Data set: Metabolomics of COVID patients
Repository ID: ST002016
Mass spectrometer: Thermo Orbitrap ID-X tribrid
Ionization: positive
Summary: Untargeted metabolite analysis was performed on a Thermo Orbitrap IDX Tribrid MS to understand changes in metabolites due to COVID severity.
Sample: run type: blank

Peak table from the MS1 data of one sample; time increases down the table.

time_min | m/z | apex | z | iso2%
7.65 | 163.9814 | 1.8e5 | - | -
7.66 | 145.1224 | 1.7e5 | - | -
7.67 | 106.9640 | 1.8e6 | - | -
7.67 | 101.0086 | 1.3e6 | - | -
7.68 | 131.9507 | 3.4e6 | - | -
7.68 | 132.9585 | 2.4e6 | - | -
7.68 | 88.9687 | 1.6e6 | - | -
7.68 | 161.9815 | 1.3e6 | - | -
7.68 | 70.9807 | 7.2e5 | - | -
7.68 | 122.9750 | 5.6e5 | - | -
7.68 | 134.9966 | 4.3e5 | - | -
7.69 | 79.0215 | 3.4e5 | - | -
7.71 | 132.9585 | 2.3e6 | - | -
7.71 | 106.9640 | 1.8e6 | - | -
7.73 | 76.9535 | 2.7e5 | - | -
7.75 | 117.9901 | 1.6e5 | - | -
7.75 | 106.9640 | 1.8e6 | - | -
7.75 | 131.9615 | 1.0e6 | - | -
7.75 | 118.9640 | 7.4e5 | - | -
7.75 | 108.9594 | 6.9e5 | - | -
7.75 | 163.9796 | 2.8e5 | - | -
7.75 | 148.9758 | 1.4e5 | - | -
7.76 | 131.9507 | 3.1e6 | - | -
7.76 | 141.0027 | 2.4e5 | - | -
7.76 | 163.9728 | 1.8e5 | - | -
7.77 | 133.9663 | 1.3e6 | - | -
7.77 | 159.0133 | 6.8e5 | - | -
7.78 | 102.9705 | 5.0e5 | - | -
7.78 | 134.9966 | 4.9e5 | - | -
7.78 | 74.0967 | 3.3e5 | - | -
7.78 | 141.0027 | 2.1e5 | - | -
7.79 | 149.9611 | 2.3e6 | - | -
7.79 | 207.1593 | 1.7e5 | - | -
7.81 | 117.9714 | 9.4e5 | - | -
7.81 | 205.0861 | 1.7e5 | - | -
7.82 | 119.9870 | 4.5e5 | - | -
7.83 | 196.0030 | 1.6e5 | - | -
7.83 | 229.1413 | 1.6e6 | 1 | -
7.84 | 104.9636 | 3.3e6 | 1 | 52
7.84 | 70.9807 | 7.4e5 | - | -
7.85 | 122.9750 | 5.4e5 | - | -
7.85 | 148.9758 | 1.4e5 | - | -
7.86 | 89.9613 | 6.8e5 | - | -
7.86 | 133.0347 | 6.9e5 | - | -
7.88 | 106.9438 | 4.4e5 | - | -
7.88 | 70.9807 | 7.1e5 | - | -
7.89 | 108.9594 | 6.8e5 | - | -
7.90 | 104.9483 | 1.2e6 | - | -
7.90 | 116.9596 | 4.8e5 | - | -
7.91 | 88.9687 | 1.7e6 | - | -
7.91 | 86.9530 | 9.6e5 | - | -
7.91 | 108.9594 | 7.4e5 | - | -
7.91 | 122.9750 | 5.8e5 | - | -
7.91 | 102.9479 | 4.9e5 | - | -
7.92 | 106.9640 | 1.8e6 | - | -
7.92 | 120.9795 | 1.7e6 | - | -
7.92 | 70.9807 | 7.7e5 | - | -
7.92 | 141.0027 | 2.3e5 | - | -
7.93 | 79.0215 | 2.6e5 | - | -
7.94 | 132.9585 | 2.4e6 | - | -
7.94 | 117.9714 | 8.1e5 | - | -
7.94 | 91.9567 | 3.2e5 | - | -
7.95 | 149.9611 | 2.1e6 | - | -
7.95 | 240.0082 | 1.9e5 | - | -
7.95 | 163.9728 | 1.4e5 | - | -
7.97 | 104.9636 | 3.3e6 | - | -
7.97 | 131.9507 | 3.3e6 | - | -
7.97 | 104.9484 | 1.1e6 | - | -
7.97 | 70.9807 | 8.0e5 | - | -
7.98 | 152.9693 | 1.1e6 | - | -
7.98 | 131.9506 | 3.2e6 | - | -
7.98 | 127.0347 | 7.9e5 | - | -
7.98 | 141.0027 | 2.2e5 | - | -
7.98 | 148.9758 | 1.4e5 | - | -
7.99 | 117.9714 | 8.7e5 | - | -
8.00 | 106.9640 | 1.9e6 | - | -
8.00 | 233.9137 | 1.5e5 | - | -
8.00 | 104.9636 | 3.2e6 | - | -
8.00 | 132.9585 | 2.5e6 | - | -
8.00 | 101.0086 | 1.5e6 | - | -
8.00 | 133.9663 | 1.3e6 | - | -
8.00 | 152.9693 | 1.0e6 | - | -
8.00 | 118.9640 | 8.2e5 | - | -
8.00 | 89.9613 | 8.1e5 | - | -
8.00 | 130.9654 | 7.1e5 | - | -
8.00 | 205.0861 | 1.9e5 | - | -
8.00 | 135.9567 | 1.6e5 | - | -
8.01 | 127.0347 | 8.2e5 | - | -
8.03 | 134.9966 | 5.0e5 | - | -
8.03 | 141.0027 | 2.2e5 | - | -
8.04 | 117.9714 | 8.8e5 | - | -
8.04 | 107.9718 | 3.2e5 | - | -
8.04 | 205.0861 | 1.8e5 | - | -
8.04 | 106.9640 | 1.9e6 | - | -
8.05 | 161.9815 | 1.2e6 | - | -
8.05 | 163.9816 | 2.0e5 | - | -
8.06 | 132.9585 | 2.4e6 | - | -
8.06 | 102.9479 | 4.7e5 | - | -
8.06 | 119.0191 | 4.3e5 | - | -
8.06 | 79.0215 | 3.3e5 | - | -
8.06 | 149.9611 | 2.1e6 | - | -
8.06 | 88.9687 | 1.6e6 | - | -
8.06 | 116.9484 | 1.4e6 | - | -
8.06 | 163.9728 | 1.6e5 | - | -
8.07 | 106.9640 | 1.9e6 | - | -
8.07 | 104.9484 | 1.2e6 | - | -
8.07 | 159.0133 | 6.9e5 | - | -
8.07 | 122.9750 | 6.3e5 | - | -
8.08 | 131.9507 | 3.2e6 | - | -
8.08 | 104.9483 | 9.6e5 | - | -
8.08 | 108.9594 | 7.5e5 | - | -
8.08 | 163.0755 | 2.3e5 | - | -
8.10 | 88.9687 | 1.6e6 | - | -
8.10 | 152.9693 | 1.0e6 | - | -
8.10 | 185.1150 | 6.8e5 | 1 | -
8.10 | 90.9480 | 5.1e5 | - | -
8.13 | 88.9687 | 1.6e6 | 1 | -
8.13 | 123.0034 | 4.6e5 | - | -
8.14 | 132.9585 | 2.4e6 | - | -
8.14 | 102.9705 | 5.2e5 | - | -
8.14 | 205.0861 | 1.6e5 | - | -
8.16 | 117.9714 | 9.0e5 | - | -
8.16 | 141.0027 | 2.1e5 | - | -
8.17 | 131.9507 | 3.2e6 | - | -
8.18 | 149.9611 | 2.1e6 | - | -
8.18 | 88.9687 | 1.6e6 | - | -
8.18 | 173.0289 | 1.3e6 | - | -
8.20 | 148.9758 | 1.4e5 | - | -
8.20 | 118.9640 | 7.9e5 | - | -
8.21 | 106.9640 | 1.7e6 | - | -
8.21 | 205.0861 | 1.8e5 | - | -
8.22 | 104.9636 | 3.1e6 | - | -
8.22 | 89.9613 | 8.6e5 | - | -
8.23 | 132.9585 | 2.4e6 | - | -
8.23 | 108.9594 | 7.0e5 | - | -
8.24 | 134.9966 | 5.3e5 | - | -
8.24 | 104.9484 | 1.2e6 | - | -
8.25 | 117.9714 | 8.0e5 | - | -
8.26 | 149.0234 | 1.2e6 | - | -
8.26 | 131.9507 | 3.1e6 | - | -
8.26 | 120.9795 | 1.7e6 | - | -
8.26 | 88.9687 | 1.6e6 | - | -
8.26 | 133.9663 | 1.2e6 | - | -
8.26 | 161.9815 | 1.2e6 | - | -
8.26 | 117.9714 | 9.1e5 | - | -
8.26 | 70.9807 | 8.2e5 | - | -
8.26 | 119.9870 | 4.7e5 | - | -
8.26 | 120.9594 | 3.2e5 | - | -
8.27 | 122.9750 | 6.1e5 | - | -
8.27 | 163.9727 | 1.6e5 | - | -
8.29 | 79.0215 | 3.4e5 | - | -
8.30 | 141.0027 | 2.2e5 | - | -
8.31 | 127.0347 | 8.3e5 | - | -
8.31 | 117.9714 | 7.7e5 | - | -
8.31 | 152.9693 | 1.1e6 | - | -
8.32 | 149.9611 | 2.1e6 | - | -
8.32 | 163.9809 | 1.8e5 | - | -
8.32 | 163.0607 | 1.8e5 | - | -
8.33 | 132.9585 | 2.5e6 | - | -
8.33 | 106.9640 | 1.8e6 | - | -
8.33 | 70.9807 | 8.2e5 | - | -
8.33 | 141.0027 | 2.4e5 | - | -
8.34 | 104.9637 | 2.9e6 | - | -
8.34 | 133.9663 | 1.2e6 | - | -
8.34 | 90.9480 | 4.4e5 | - | -
8.35 | 131.9615 | 9.7e5 | - | -
8.36 | 117.9714 | 9.0e5 | - | -
8.36 | 108.9594 | 7.8e5 | - | -
8.37 | 122.9750 | 6.1e5 | - | -
8.39 | 104.9636 | 2.8e6 | - | -
8.39 | 106.9640 | 1.8e6 | - | -
8.39 | 119.0191 | 4.6e5 | - | -
8.39 | 134.9966 | 5.2e5 | - | -
8.39 | 205.0861 | 1.7e5 | - | -
8.41 | 127.0347 | 8.6e5 | - | -
8.42 | 152.9693 | 1.0e6 | - | -
8.43 | 132.9585 | 2.4e6 | - | -
8.43 | 159.0133 | 6.2e5 | - | -
8.43 | 205.0862 | 1.9e5 | - | -
8.45 | 152.9694 | 1.0e6 | - | -
8.45 | 117.9714 | 8.8e5 | - | -
8.46 | 132.9585 | 2.4e6 | - | -
8.46 | 88.9687 | 1.7e6 | - | -
8.46 | 101.0086 | 1.6e6 | - | -
8.46 | 89.9613 | 7.8e5 | - | -
8.46 | 103.9558 | 4.7e5 | - | -
8.47 | 166.9851 | 2.2e6 | - | -
8.47 | 106.9640 | 1.9e6 | - | -
8.47 | 133.0348 | 8.0e5 | - | -
8.47 | 134.9966 | 5.0e5 | - | -
8.48 | 149.9612 | 1.9e6 | - | -
8.48 | 104.9484 | 1.1e6 | - | -
8.48 | 106.9438 | 4.3e5 | - | -
8.48 | 141.0027 | 1.8e5 | - | -
8.49 | 70.9807 | 9.1e5 | - | -
8.50 | 132.9585 | 2.3e6 | - | -
8.51 | 152.9693 | 1.1e6 | - | -
8.51 | 141.0027 | 1.7e5 | - | -
8.53 | 106.9640 | 1.7e6 | - | -
8.53 | 161.9815 | 1.2e6 | - | -
8.53 | 88.9687 | 1.5e6 | - | -
8.53 | 216.9114 | 7.0e5 | - | -
8.54 | 104.9484 | 1.1e6 | - | -
8.54 | 162.9916 | 3.2e5 | - | -
8.55 | 119.9870 | 4.6e5 | - | -
8.55 | 163.9805 | 1.8e5 | - | -
8.55 | 149.9611 | 1.9e6 | - | -
8.55 | 141.0027 | 1.8e5 | - | -
8.55 | 86.9560 | 1.5e5 | - | -
8.56 | 106.9640 | 1.9e6 | - | -
8.56 | 88.9687 | 1.6e6 | - | -
8.56 | 134.9966 | 4.9e5 | - | -
8.58 | 166.9851 | 2.4e6 | - | -
8.58 | 149.0234 | 1.1e6 | - | -
8.58 | 70.9807 | 8.7e5 | - | -
8.59 | 132.9585 | 2.4e6 | - | -
8.59 | 149.9611 | 1.9e6 | - | -
8.59 | 118.9640 | 8.3e5 | - | -
8.61 | 134.9966 | 4.9e5 | - | -
8.61 | 104.9636 | 3.1e6 | - | -
8.61 | 104.9484 | 1.2e6 | - | -
8.61 | 90.9480 | 4.5e5 | - | -
8.61 | 141.0027 | 1.9e5 | - | -
8.61 | 163.9727 | 1.4e5 | - | -
8.62 | 205.0861 | 1.7e5 | - | -
8.63 | 127.0347 | 9.0e5 | - | -
8.63 | 117.9714 | 8.5e5 | - | -
8.64 | 132.9585 | 2.5e6 | - | -
8.64 | 149.9611 | 1.9e6 | - | -
8.64 | 104.9483 | 1.1e6 | - | -
8.65 | 106.9640 | 1.8e6 | - | -
8.66 | 117.9714 | 8.5e5 | - | -
8.66 | 163.9803 | 1.9e5 | - | -
8.67 | 161.9815 | 1.2e6 | - | -
8.67 | 122.9750 | 6.4e5 | - | -
8.67 | 134.9966 | 5.3e5 | - | -
8.67 | 106.9438 | 4.7e5 | - | -
8.67 | 205.0861 | 1.7e5 | - | -
8.69 | 132.9585 | 2.4e6 | - | -
8.69 | 119.9870 | 4.5e5 | - | -
8.70 | 149.9611 | 1.9e6 | - | -
8.70 | 88.9687 | 1.8e6 | - | -
8.70 | 103.9558 | 6.0e5 | - | -
8.70 | 121.9874 | 5.1e5 | - | -
8.70 | 141.0027 | 1.9e5 | - | -
8.72 | 134.9966 | 5.5e5 | - | -
8.72 | 223.1307 | 1.6e5 | - | -
8.73 | 205.0860 | 1.5e5 | - | -
8.74 | 134.9966 | 5.0e5 | - | -
8.75 | 117.9714 | 8.6e5 | - | -
8.76 | 113.0191 | 1.5e5 | - | -
8.77 | 141.0027 | 2.0e5 | - | -
8.78 | 106.9640 | 1.8e6 | - | -
8.78 | 149.9611 | 2.0e6 | - | -
8.80 | 119.9870 | 4.3e5 | - | -
8.81 | 149.0234 | 1.1e6 | - | -
8.82 | 134.9966 | 5.4e5 | - | -
8.82 | 116.9842 | 3.6e5 | - | -
8.83 | 149.9611 | 1.8e6 | - | -
8.84 | 152.9693 | 1.1e6 | - | -
8.85 | 106.9641 | 1.8e6 | - | -
8.85 | 205.0861 | 1.6e5 | - | -
8.86 | 88.9687 | 1.7e6 | - | -
8.86 | 163.9805 | 3.1e5 | - | -
8.87 | 132.9585 | 2.5e6 | - | -
8.87 | 89.9613 | 7.9e5 | - | -
8.87 | 119.9796 | 2.1e5 | - | -
8.89 | 104.9637 | 2.7e6 | - | -
8.89 | 102.9705 | 5.1e5 | - | -
8.89 | 234.9219 | 1.7e5 | - | -
8.89 | 153.0911 | 1.6e5 | - | -
8.90 | 119.9870 | 5.1e5 | - | -
8.90 | 106.9438 | 4.2e5 | - | -
8.90 | 227.9749 | 2.2e5 | - | -
8.90 | 141.0027 | 2.0e5 | - | -
8.90 | 134.9966 | 5.8e5 | - | -
8.90 | 90.9480 | 4.1e5 | - | -
8.91 | 117.9714 | 8.3e5 | - | -
8.92 | 106.9640 | 1.8e6 | - | -
8.92 | 104.9484 | 1.1e6 | - | -
8.92 | 88.9687 | 1.6e6 | - | -
8.93 | 120.9795 | 2.0e6 | - | -
8.93 | 141.0026 | 1.7e5 | - | -
8.93 | 205.0861 | 1.7e5 | - | -
8.94 | 149.0123 | 7.5e5 | - | -
8.94 | 134.9966 | 5.3e5 | - | -
8.94 | 120.9594 | 3.5e5 | - | -
8.94 | 144.9810 | 2.7e5 | - | -
8.94 | 132.9585 | 2.7e6 | - | -
8.95 | 104.9636 | 2.9e6 | - | -
8.95 | 131.9507 | 2.9e6 | - | -
8.95 | 117.9714 | 8.3e5 | - | -
8.95 | 103.9558 | 5.1e5 | - | -
8.96 | 88.9913 | 1.7e5 | - | -
8.96 | 169.0860 | 1.5e5 | - | -
8.97 | 106.9640 | 1.8e6 | - | -
8.97 | 122.9750 | 6.6e5 | - | -
8.97 | 123.0034 | 5.1e5 | - | -
8.98 | 166.9851 | 2.4e6 | - | -
8.98 | 119.0191 | 5.3e5 | - | -
8.98 | 149.9611 | 1.7e6 | - | -
8.98 | 152.9693 | 1.1e6 | - | -
8.98 | 104.9484 | 1.1e6 | - | -
8.98 | 106.9438 | 4.3e5 | - | -
8.98 | 261.9086 | 3.2e5 | - | -
8.98 | 141.0027 | 1.8e5 | - | -
8.98 | 163.9808 | 1.7e5 | - | -
8.99 | 118.9640 | 9.1e5 | - | -
9.00 | 205.0860 | 1.5e5 | - | -
9.01 | 127.0347 | 1.0e6 | - | -
9.02 | 88.9687 | 1.5e6 | - | -
9.02 | 108.9594 | 7.4e5 | - | -
9.02 | 205.0861 | 1.8e5 | - | -
9.03 | 104.9636 | 2.9e6 | - | -
9.03 | 106.9438 | 4.2e5 | - | -
9.03 | 141.0026 | 1.9e5 | - | -
9.05 | 149.0122 | 7.4e5 | - | -
9.05 | 116.9843 | 3.6e5 | - | -
9.06 | 104.9636 | 2.9e6 | 1 | 65
9.06 | 88.9687 | 1.6e6 | 1 | -
9.06 | 169.0860 | 1.5e5 | - | -
9.07 | 149.9611 | 1.7e6 | - | -
9.08 | 127.0347 | 9.1e5 | - | -
9.08 | 88.9687 | 1.7e6 | - | -
9.11 | 70.9807 | 9.7e5 | - | -
9.12 | 205.0861 | 1.5e5 | - | -
9.13 | 118.9640 | 1.0e6 | - | -
9.13 | 149.9975 | 7.2e5 | - | -
9.13 | 88.9534 | 5.5e5 | - | -
9.13 | 134.9966 | 5.2e5 | - | -
9.14 | 149.9611 | 1.8e6 | - | -
9.14 | 88.9687 | 1.6e6 | - | -
9.14 | 104.9484 | 1.1e6 | - | -
9.14 | 119.9870 | 5.0e5 | - | -
9.14 | 117.9894 | 2.3e5 | - | -
9.15 | 163.9805 | 1.7e5 | - | -
9.16 | 211.0943 | 3.1e5 | 1 | -
9.16 | 132.9585 | 2.6e6 | - | -
9.17 | 106.9640 | 1.8e6 | - | -
9.17 | 116.9484 | 1.5e6 | - | -
9.17 | 70.9807 | 1.0e6 | - | -
9.17 | 133.0348 | 9.9e5 | 1 | -
9.17 | 205.0861 | 1.5e5 | 1 | -
9.18 | 169.0860 | 1.7e5 | - | -
9.19 | 149.9611 | 1.6e6 | - | -
9.20 | 103.9558 | 5.5e5 | - | -
9.20 | 141.0140 | 1.9e5 | - | -
9.21 | 117.9714 | 8.3e5 | - | -
9.21 | 258.0551 | 6.0e5 | - | -
9.22 | 88.9687 | 1.6e6 | - | -
9.22 | 155.1067 | 3.4e5 | - | -
9.22 | 141.0027 | 2.0e5 | - | -
9.22 | 187.1330 | 1.8e5 | - | -
9.23 | 127.0347 | 9.1e5 | - | -
9.23 | 227.1256 | 7.2e5 | 1 | -
9.23 | 109.1014 | 4.0e5 | - | -
9.23 | 257.0699 | 2.6e5 | 1 | -
9.23 | 211.0644 | 2.1e5 | - | -
9.23 | 261.0633 | 2.1e5 | - | -
9.24 | 104.9636 | 2.7e6 | - | -
9.25 | 104.9483 | 1.1e6 | - | -
9.25 | 195.0993 | 3.8e5 | - | -
9.25 | 163.9813 | 1.7e5 | - | -
9.25 | 163.9725 | 1.5e5 | - | -
9.26 | 106.9640 | 1.9e6 | - | -
9.26 | 117.9713 | 8.4e5 | - | -
9.26 | 169.0859 | 1.5e5 | - | -
9.29 | 104.9636 | 2.6e6 | 1 | -
9.29 | 149.9611 | 1.6e6 | - | -
9.29 | 169.0860 | 1.5e5 | - | -
9.30 | 132.9585 | 2.5e6 | - | -
9.30 | 117.9713 | 7.9e5 | 1 | -
9.30 | 122.9750 | 6.6e5 | - | -
9.30 | 163.9807 | 2.5e5 | - | -
9.30 | 205.0861 | 1.6e5 | - | -
9.30 | 163.9818 | 1.5e5 | - | -
9.31 | 184.8851 | 2.3e5 | - | -
9.32 | 88.9687 | 1.7e6 | - | -
9.33 | 104.9636 | 2.9e6 | - | -
9.33 | 136.9897 | 5.6e5 | - | -
9.33 | 106.9438 | 3.9e5 | - | -
9.33 | 125.0391 | 2.8e5 | - | -
9.33 | 182.9025 | 4.2e5 | - | -
9.35 | 106.9640 | 1.8e6 | - | -
9.35 | 152.9693 | 1.1e6 | - | -
9.36 | 141.0026 | 1.6e5 | - | -
9.37 | 120.9594 | 3.5e5 | - | -
9.38 | 117.9714 | 7.9e5 | - | -
9.38 | 116.9842 | 3.1e5 | - | -
9.39 | 166.9850 | 2.4e6 | - | -
9.39 | 127.0347 | 1.1e6 | - | -
9.40 | 149.9611 | 1.5e6 | - | -
9.41 | 101.0086 | 1.9e6 | - | -
9.41 | 88.9687 | 1.7e6 | - | -
9.41 | 118.9809 | 1.5e5 | - | -
9.41 | 163.9794 | 2.0e5 | - | -
9.42 | 106.9640 | 1.8e6 | - | -
9.42 | 141.0027 | 1.6e5 | - | -
9.43 | 119.0191 | 6.1e5 | - | -
9.43 | 102.9705 | 5.1e5 | - | -
